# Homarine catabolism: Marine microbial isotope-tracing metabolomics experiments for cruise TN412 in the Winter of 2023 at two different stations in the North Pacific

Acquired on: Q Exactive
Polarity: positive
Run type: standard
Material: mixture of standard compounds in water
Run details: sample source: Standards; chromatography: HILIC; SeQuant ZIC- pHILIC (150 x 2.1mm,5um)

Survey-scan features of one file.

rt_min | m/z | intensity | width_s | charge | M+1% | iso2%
7.23 | 122.071 | 6.1e5 | 4 | - | - | -
7.23 | 140.082 | 6.0e5 | 3 | - | - | -
7.23 | 151.098 | 4.3e5 | 7 | - | - | -
7.23 | 136.087 | 3.7e5 | 6 | - | - | -
7.23 | 123.067 | 3.1e5 | 3 | - | - | -
7.23 | 125.082 | 2.9e5 | 11 | - | - | -
7.23 | 84.056 | 2.7e5 | 6 | - | - | -
7.23 | 152.082 | 2.4e5 | 6 | - | - | -
7.24 | 159.028 | 4.2e6 | 18 | 1 | 6 | -
7.26 | 175.002 | 3.1e5 | 19 | - | - | -
7.27 | 101.071 | 4.6e5 | 6 | - | - | -
7.35 | 86.061 | 2.7e5 | 54 | - | - | -
7.36 | 118.065 | 1.1e6 | 16 | - | - | -
7.41 | 62.061 | 4.8e5 | 49 | - | - | -
7.43 | 112.087 | 5.9e5 | 5 | - | - | -
7.43 | 110.072 | 2.9e5 | 5 | - | - | -
7.43 | 140.082 | 2.6e5 | 5 | - | - | -
7.44 | 382.082 | 2.6e5 | 14 | 1 | 12 | -
7.46 | 132.102 | 6.9e6 | 15 | 1 | 6 | -
7.46 | 86.097 | 1.7e6 | 15 | 1 | 5 | -
7.46 | 101.071 | 2.9e5 | 5 | - | - | -
7.49 | 541.148 | 2.6e5 | 24 | 1 | 20 | -
7.50 | 77.080 | 7.1e5 | 15 | 1 | 5 | -
7.52 | 76.076 | 2.0e7 | 16 | 1 | 0 | -
7.53 | 151.144 | 7.4e5 | 10 | - | - | -
7.55 | 92.037 | 8.3e5 | 26 | - | - | -
7.55 | 401.125 | 2.8e5 | 11 | - | - | -
7.56 | 105.070 | 7.7e5 | 7 | - | - | -
7.64 | 112.051 | 9.6e7 | 13 | 1 | 5 | -
7.64 | 223.094 | 9.9e6 | 11 | 1 | 9 | -
7.64 | 330.060 | 6.7e6 | 21 | 1 | 11 | 2
7.64 | 113.048 | 1.0e6 | 9 | 1 | 7 | -
7.64 | 94.040 | 4.5e5 | 13 | - | - | -
7.64 | 441.103 | 3.2e5 | 14 | 1 | 13 | -
7.65 | 124.039 | 3.4e6 | 17 | 1 | 7 | -
7.65 | 119.061 | 5.5e5 | 16 | - | - | -
7.67 | 98.072 | 1.7e6 | 4 | - | - | -
7.67 | 118.065 | 1.3e6 | 12 | - | - | -
7.67 | 95.024 | 8.8e5 | 13 | 1 | 5 | -
7.67 | 110.072 | 7.6e5 | 4 | - | - | -
